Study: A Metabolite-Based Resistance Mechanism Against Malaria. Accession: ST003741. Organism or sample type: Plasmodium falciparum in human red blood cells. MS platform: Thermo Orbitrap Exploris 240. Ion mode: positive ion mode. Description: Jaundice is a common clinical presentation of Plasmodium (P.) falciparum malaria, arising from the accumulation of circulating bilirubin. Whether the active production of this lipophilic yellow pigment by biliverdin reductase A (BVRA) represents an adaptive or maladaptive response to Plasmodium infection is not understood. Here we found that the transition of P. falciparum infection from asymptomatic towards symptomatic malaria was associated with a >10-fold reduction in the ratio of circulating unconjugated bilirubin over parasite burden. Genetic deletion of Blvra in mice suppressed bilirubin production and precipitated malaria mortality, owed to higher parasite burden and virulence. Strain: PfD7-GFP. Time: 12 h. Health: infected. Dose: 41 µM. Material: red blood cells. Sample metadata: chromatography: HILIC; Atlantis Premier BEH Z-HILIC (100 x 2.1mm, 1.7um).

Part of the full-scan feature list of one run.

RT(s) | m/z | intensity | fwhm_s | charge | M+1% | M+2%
417 | 334.0817 | 4.3e4 | 7 | - | - | -
418 | 88.0755 | 3.2e5 | 8 | - | - | -
418 | 162.1122 | 1.8e5 | 9 | - | - | -
418 | 285.9082 | 4.4e4 | 3 | - | - | -
419 | 70.0650 | 1.5e5 | 3 | - | - | -
420 | 146.1173 | 1.7e5 | 8 | 1 | 9 | -
420 | 375.3212 | 5.2e4 | 10 | - | - | -
420 | 707.4896 | 4.6e4 | 22 | 1 | 40 | -
421 | 194.1173 | 3.4e5 | 15 | - | - | -
421 | 88.0755 | 2.8e5 | 4 | - | - | -
421 | 90.0547 | 1.7e5 | 42 | - | - | -
421 | 218.1496 | 1.3e5 | 6 | - | - | -
421 | 225.1207 | 1.0e5 | 6 | - | - | -
421 | 185.1282 | 9.2e4 | 6 | - | - | -
421 | 139.9877 | 5.4e4 | 95 | - | - | -
421 | 186.1122 | 4.7e4 | 6 | - | - | -
422 | 79.0210 | 3.0e5 | 29 | - | - | -
422 | 244.1111 | 1.4e5 | 16 | 1 | 16 | -
422 | 221.0918 | 1.0e5 | 10 | - | - | -
423 | 162.1122 | 2.7e5 | 6 | 1 | 10 | -
423 | 203.1425 | 2.2e5 | 6 | - | - | -
423 | 106.0861 | 1.5e5 | 12 | - | - | -
423 | 139.1228 | 1.5e5 | 51 | - | - | -
423 | 203.1459 | 9.3e4 | 5 | - | - | -
423 | 203.1479 | 4.7e4 | 6 | - | - | -
423 | 83.0602 | 1.8e5 | 16 | - | - | -
423 | 241.1462 | 5.9e4 | 19 | - | - | -
424 | 217.9954 | 5.3e4 | 5 | - | - | -
425 | 88.0755 | 2.3e5 | 14 | - | - | -
425 | 116.0672 | 1.8e5 | 9 | - | - | -
426 | 175.1438 | 3.7e5 | 9 | 1 | 8 | -
426 | 116.0730 | 2.9e5 | 4 | - | - | -
426 | 294.1543 | 1.1e5 | 22 | - | - | -
426 | 146.0809 | 8.6e4 | 11 | - | - | -
426 | 116.0652 | 8.1e4 | 5 | - | - | -
427 | 200.1278 | 1.2e5 | 14 | 1 | 16 | -
427 | 237.0867 | 1.1e5 | 10 | - | - | -
427 | 116.0748 | 9.3e4 | 9 | - | - | -
427 | 241.1625 | 6.6e4 | 50 | - | - | -
427 | 309.0350 | 4.3e4 | 8 | - | - | -
428 | 160.0342 | 1.3e5 | 8 | - | - | -
428 | 585.3176 | 7.5e4 | 19 | 1 | 35 | -
428 | 288.1914 | 6.6e4 | 6 | - | - | -
428 | 684.1630 | 5.7e4 | 13 | - | - | -
428 | 276.1436 | 5.6e4 | 9 | - | - | -
428 | 208.0635 | 5.3e4 | 6 | - | - | -
429 | 74.0784 | 3.3e5 | 6 | - | - | -
429 | 731.2387 | 2.6e5 | 8 | 1 | 51 | 13
429 | 120.0838 | 1.9e5 | 9 | - | - | -
429 | 64.0156 | 1.8e5 | 7 | - | - | -
429 | 158.0921 | 1.7e5 | 7 | - | - | -
429 | 403.1140 | 9.7e4 | 6 | 1 | 20 | -
429 | 218.9933 | 8.5e4 | 10 | - | - | -
429 | 217.9954 | 8.0e4 | 6 | - | - | -
429 | 186.9435 | 7.6e4 | 11 | - | - | -
429 | 425.0960 | 7.6e4 | 6 | - | - | -
429 | 176.0081 | 7.1e4 | 8 | - | - | -
429 | 240.9752 | 6.6e4 | 12 | - | - | -
429 | 287.0531 | 6.0e4 | 9 | - | - | -
429 | 138.0523 | 5.7e4 | 6 | - | - | -
430 | 170.9695 | 1.7e5 | 7 | - | - | -
430 | 117.0674 | 1.4e5 | 10 | - | - | -
430 | 601.3180 | 9.9e4 | 6 | 1 | 23 | -
430 | 408.1309 | 4.9e4 | 7 | - | - | -
430 | 288.0510 | 4.9e4 | 6 | - | - | -
430 | 260.0197 | 4.9e4 | 12 | - | - | -
430 | 283.1318 | 4.4e4 | 8 | - | - | -
431 | 203.2227 | 8.0e4 | 12 | - | - | -
431 | 278.1165 | 6.5e4 | 11 | - | - | -
431 | 261.1303 | 5.2e4 | 33 | - | - | -
431 | 116.0759 | 4.6e4 | 9 | - | - | -
432 | 90.0547 | 1.7e5 | 14 | - | - | -
433 | 146.1649 | 2.3e5 | 22 | - | - | -
434 | 112.0948 | 6.0e4 | 84 | - | - | -
435 | 184.9852 | 4.2e5 | 31 | - | - | -
435 | 113.1071 | 2.6e5 | 7 | - | - | -
435 | 72.0806 | 2.0e5 | 16 | - | - | -
435 | 375.3211 | 4.9e4 | 17 | - | - | -
435 | 241.1607 | 6.2e4 | 39 | - | - | -
436 | 132.1017 | 4.2e5 | 19 | - | - | -
436 | 284.2063 | 5.7e4 | 32 | - | - | -
437 | 146.1173 | 3.9e5 | 7 | 1 | 7 | -
437 | 240.1802 | 6.8e4 | 32 | - | - | -
437 | 190.1435 | 4.9e4 | 7 | - | - | -
438 | 193.0080 | 5.1e4 | 13 | - | - | -
439 | 114.0912 | 7.8e4 | 37 | - | - | -
440 | 194.1172 | 3.9e5 | 13 | - | - | -
440 | 130.1588 | 3.3e5 | 14 | - | - | -
440 | 84.9110 | 2.2e5 | 3 | - | - | -
440 | 157.1333 | 4.5e4 | 35 | - | - | -
441 | 255.0972 | 4.3e5 | 6 | 1 | 12 | -
441 | 64.0156 | 1.9e5 | 18 | - | - | -
441 | 86.9084 | 1.6e5 | 3 | - | - | -
441 | 117.1384 | 4.7e4 | 24 | - | - | -
442 | 184.1805 | 9.6e4 | 29 | - | - | -
442 | 184.0941 | 9.3e4 | 9 | - | - | -
442 | 173.0781 | 4.6e4 | 18 | - | - | -
443 | 88.0755 | 2.4e5 | 18 | - | - | -
443 | 388.2184 | 6.6e4 | 6 | - | - | -
444 | 219.0972 | 2.6e5 | 4 | - | - | -
